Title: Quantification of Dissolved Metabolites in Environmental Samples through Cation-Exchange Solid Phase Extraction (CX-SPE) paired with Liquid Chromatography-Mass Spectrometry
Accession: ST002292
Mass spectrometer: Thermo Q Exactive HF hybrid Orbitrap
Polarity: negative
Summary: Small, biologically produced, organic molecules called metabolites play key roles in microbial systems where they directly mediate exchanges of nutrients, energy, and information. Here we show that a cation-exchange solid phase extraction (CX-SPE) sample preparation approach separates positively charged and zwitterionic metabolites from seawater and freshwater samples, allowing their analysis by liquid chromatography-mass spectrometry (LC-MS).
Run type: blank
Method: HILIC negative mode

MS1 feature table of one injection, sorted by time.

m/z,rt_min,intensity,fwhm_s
87.019,8.51,1.6e5,7
117.019,8.51,1.5e5,4
112.039,8.51,1.5e5,10
167.053,8.51,1.5e5,25
215.093,8.51,1.5e5,4
230.105,8.51,1.5e5,11
237.089,8.51,1.5e5,7
226.109,8.51,1.4e5,8
199.062,8.51,1.4e5,6
162.030,8.51,1.4e5,4
177.041,8.51,1.3e5,6
135.030,8.51,1.3e5,5
240.089,8.51,1.3e5,10
147.030,8.51,1.3e5,6
169.052,8.51,1.3e5,4
119.060,8.51,1.3e5,4
150.030,8.51,1.3e5,10
143.035,8.51,1.3e5,7
89.013,8.51,1.3e5,4
158.035,8.51,1.2e5,8
170.046,8.51,1.2e5,7
98.035,8.51,1.2e5,10
211.073,8.51,1.2e5,9
112.998,8.51,1.2e5,7
115.050,8.51,1.2e5,5
141.066,8.51,1.2e5,4
246.100,8.51,1.1e5,5
197.083,8.51,1.1e5,8
139.062,8.51,1.1e5,7
253.085,8.51,1.1e5,5
224.094,8.51,1.1e5,9
230.068,8.51,1.1e5,5
95.060,8.51,1.0e5,11
231.088,8.51,1.0e5,7
99.055,8.51,1.0e5,9
101.035,8.51,1.0e5,7
185.046,8.51,9.9e4,5
69.008,8.51,9.9e4,19
209.068,8.51,9.9e4,4
348.870,8.51,9.6e4,6
187.073,8.51,9.4e4,5
129.030,8.51,9.3e4,9
229.072,8.51,7.5e4,11
112.003,8.51,7.5e4,7
125.071,8.51,6.7e4,7
228.070,8.51,6.6e4,11
100.960,8.51,6.1e4,25
63.991,8.51,5.8e4,5
239.113,8.51,5.4e4,177
366.036,8.51,5.4e4,13
215.056,8.51,4.9e4,14
126.019,8.53,8.2e4,6
227.997,8.54,5.7e4,10
251.105,8.56,9.6e4,8
256.086,8.57,3.0e5,154
108.044,8.57,5.4e4,23
166.014,8.57,5.1e4,18
215.068,8.57,3.9e4,14
65.997,8.59,2.3e5,15
93.045,8.59,4.8e4,22
187.051,8.59,4.7e4,11
94.963,8.59,4.5e4,20
136.936,8.65,4.1e4,12
179.997,8.67,9.5e4,12
151.025,8.67,5.5e4,12
107.037,8.67,4.9e4,15
92.049,8.70,1.4e5,71
155.946,8.70,1.3e5,70
183.992,8.70,8.7e4,12
210.932,8.72,1.9e5,16
286.912,8.72,1.8e5,15
116.034,8.72,1.5e5,12
233.924,8.72,8.5e4,15
292.892,8.72,4.7e4,11
200.986,8.72,4.5e4,9
310.902,8.73,6.8e4,23
209.934,8.73,4.9e4,19
164.002,8.75,9.2e4,11
212.018,8.75,7.0e4,32
174.961,8.75,6.5e4,17
198.954,8.75,4.0e4,9
287.912,8.75,3.9e4,11
108.995,8.75,3.9e4,119
114.935,8.77,2.0e5,31
76.987,8.78,7.1e4,19
76.003,8.78,5.1e4,11
105.018,8.80,1.0e5,13
78.973,8.80,5.9e4,62
61.002,8.83,1.8e5,3
61.036,8.83,6.2e4,52
81.952,8.83,5.9e4,12
243.992,8.84,9.6e4,9
199.961,8.86,1.4e5,12
167.053,8.86,1.4e5,6
217.108,8.86,6.1e4,24
542.950,8.86,5.6e4,13
94.962,8.86,5.1e4,38
156.066,8.86,4.6e4,29
138.983,8.87,1.8e5,11
542.974,8.87,7.5e4,11
212.132,8.87,6.6e4,109
221.969,8.87,6.3e4,11
265.933,8.87,6.1e4,13
199.097,8.87,4.4e4,79
389.930,8.89,3.2e5,8
335.034,8.89,8.7e4,7
227.144,8.89,7.2e4,20
61.017,8.89,7.0e4,7
167.836,8.89,7.0e4,9
532.082,8.89,6.7e4,5
138.407,8.89,6.6e4,10
137.567,8.89,6.0e4,11
327.031,8.90,1.4e5,9
84.027,8.90,7.5e4,23
349.012,8.90,6.7e4,12
510.051,8.90,5.5e4,7
96.984,8.92,2.5e5,428
117.091,8.92,8.3e4,8
276.981,8.92,7.0e4,7
169.833,8.92,6.6e4,11
93.972,8.92,6.2e4,19
313.949,8.92,5.3e4,10
61.027,8.94,8.2e4,31
94.997,8.95,5.6e4,71
222.964,8.97,1.3e5,7
122.035,8.98,3.1e5,7
144.056,8.98,2.0e5,10
69.008,8.98,1.6e5,6
104.024,8.98,8.7e4,6
199.073,8.98,5.8e4,11
92.032,8.98,5.7e4,37
117.045,8.98,5.1e4,16
84.044,8.98,4.7e4,16
255.100,8.98,4.0e4,6
101.060,9.01,1.6e5,27
61.027,9.01,6.9e4,9
473.284,9.01,5.2e4,6
167.053,9.03,1.5e5,33
188.057,9.03,5.9e4,11
164.035,9.03,5.5e4,94
229.063,9.03,4.9e4,16
243.100,9.03,4.8e4,10
211.073,9.03,4.6e4,12
109.051,9.03,4.6e4,12
242.104,9.03,4.5e4,8
200.057,9.03,4.4e4,31
90.009,9.04,1.9e5,4
190.073,9.04,1.2e5,19
174.067,9.04,6.0e4,14
115.029,9.04,5.5e4,6
237.090,9.04,5.5e4,50
119.034,9.04,5.2e4,37
122.071,9.04,4.6e4,16
241.085,9.04,4.0e4,12
122.024,9.04,4.0e4,68
176.997,9.06,8.7e4,9
230.013,9.06,5.5e4,11
125.899,9.08,7.2e4,38
377.983,9.08,3.9e4,10
78.966,9.09,2.1e5,312
127.075,9.09,8.3e4,17
131.009,9.09,5.7e4,13
108.019,9.11,1.7e5,17
76.987,9.11,7.7e4,14
146.965,9.12,8.2e4,13
76.003,9.12,6.9e4,15
235.922,9.12,4.5e4,8
149.054,9.12,4.2e4,8
312.012,9.14,8.1e4,17
61.027,9.14,5.7e4,14
61.996,9.15,2.7e5,7
110.024,9.15,2.5e5,13
114.935,9.15,1.5e5,13
157.025,9.17,4.1e4,10
145.025,9.18,5.4e4,8
270.899,9.20,4.1e4,7
288.909,9.22,2.6e5,11
132.867,9.22,1.7e5,11
209.934,9.22,1.4e5,10
167.836,9.22,1.2e5,8
98.966,9.22,1.0e5,10
134.894,9.22,1.0e5,7
74.961,9.22,7.9e4,9
135.029,9.22,7.5e4,25
289.909,9.22,4.8e4,8
366.887,9.22,4.0e4,9
96.969,9.23,2.6e5,11
196.065,9.23,1.9e5,12
224.013,9.23,1.8e5,11
169.833,9.23,1.6e5,8
123.901,9.23,1.5e5,64
257.939,9.23,1.1e5,22
94.924,9.23,1.0e5,8
287.912,9.23,9.4e4,12
171.831,9.23,8.7e4,7
243.992,9.23,8.4e4,11
268.902,9.23,7.9e4,8
364.890,9.23,7.5e4,8
211.931,9.23,6.1e4,8
92.927,9.25,1.2e5,9
